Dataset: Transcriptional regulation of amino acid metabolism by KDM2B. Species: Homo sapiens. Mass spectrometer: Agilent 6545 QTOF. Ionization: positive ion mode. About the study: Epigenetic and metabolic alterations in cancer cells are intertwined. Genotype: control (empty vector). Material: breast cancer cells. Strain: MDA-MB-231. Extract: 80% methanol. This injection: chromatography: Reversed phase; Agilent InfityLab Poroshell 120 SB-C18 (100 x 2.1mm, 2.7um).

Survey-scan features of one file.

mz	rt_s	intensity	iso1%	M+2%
389.179	76	3.9e5	-	-
462.805	76	3.7e5	-	-
728.047	76	2.0e5	-	-
913.949	76	1.6e5	-	-
115.037	77	1.4e6	-	-
793.994	77	6.6e5	20	-
374.782	77	4.7e5	-	-
292.102	77	3.5e5	-	-
257.074	77	3.3e5	-	-
234.935	77	1.7e5	-	-
205.081	78	6.5e5	-	-
163.060	78	3.7e5	-	-
668.026	78	3.3e5	-	-
173.042	78	2.2e5	-	-
364.037	78	2.1e5	-	-
185.041	78	1.1e6	-	-
222.097	78	5.6e5	-	-
426.007	78	5.2e5	-	-
235.092	78	5.1e5	-	-
212.953	78	4.1e5	-	-
302.037	78	3.3e5	-	-
324.808	78	2.4e5	-	-
315.970	78	2.3e5	-	-
362.984	78	2.1e5	-	-
253.969	78	2.1e5	-	-
412.035	78	1.9e5	-	-
490.652	78	1.6e5	-	-
144.065	79	1.1e6	-	-
337.160	79	6.9e5	17	-
395.405	79	6.3e5	-	-
141.066	79	5.6e5	-	-
196.073	79	3.5e5	-	-
277.088	79	3.3e5	-	-
242.063	79	3.3e5	-	-
167.031	79	3.1e5	-	-
98.060	79	2.2e5	-	-
337.951	79	2.1e5	-	-
275.951	79	2.0e5	-	-
271.040	79	1.5e5	-	-
223.012	80	8.5e5	-	-
228.021	80	4.2e5	-	-
217.993	80	3.3e5	-	-
214.969	80	2.8e5	-	-
280.970	80	2.8e5	-	-
260.053	80	2.7e5	-	-
181.987	80	2.7e5	-	-
427.095	80	2.5e5	-	-
447.988	80	2.4e5	-	-
178.071	80	2.2e5	-	-
253.022	80	1.6e5	-	-
204.086	80	1.4e6	-	-
209.059	80	1.2e6	-	-
163.976	80	8.9e5	-	-
218.919	80	5.1e5	-	-
241.079	80	3.5e5	-	-
470.954	80	3.3e5	-	-
266.849	80	2.9e5	-	-
102.970	80	2.9e5	-	-
633.008	80	2.0e5	-	-
177.956	80	1.7e5	-	-
158.964	81	9.4e5	-	-
175.090	81	8.3e5	-	-
226.951	81	6.8e5	-	-
731.992	81	6.4e5	33	30
611.026	81	3.7e5	-	-
589.044	81	3.6e5	-	-
232.025	81	3.3e5	-	-
285.069	81	3.0e5	-	-
232.896	81	2.8e5	-	-
264.852	81	2.8e5	-	-
568.184	81	2.5e5	-	-
690.007	81	2.1e5	-	-
351.068	81	2.1e5	-	-
393.052	81	1.9e5	-	-
290.875	81	1.8e5	-	-
134.027	82	9.6e5	-	-
330.138	82	8.2e5	-	-
263.087	82	7.9e5	-	-
426.991	82	7.6e5	-	-
406.132	82	6.1e5	-	-
448.973	82	6.1e5	-	-
255.097	82	4.1e5	-	-
193.131	82	3.1e5	-	-
663.043	82	2.8e5	-	-
172.152	82	2.5e5	-	-
789.951	82	2.4e5	-	-
641.060	82	2.1e5	-	-
172.004	82	1.5e5	-	-
646.043	82	1.5e5	-	-
384.149	82	1.5e5	-	-
189.073	82	4.3e5	-	-
254.607	82	3.6e5	-	-
190.118	82	2.5e5	-	-
220.081	83	1.2e6	-	-
573.947	83	7.0e5	9	-
246.090	83	5.8e5	-	-
365.105	83	4.9e5	-	-
595.930	83	3.0e5	-	-
139.086	83	2.8e5	-	-
360.149	83	1.6e5	-	-
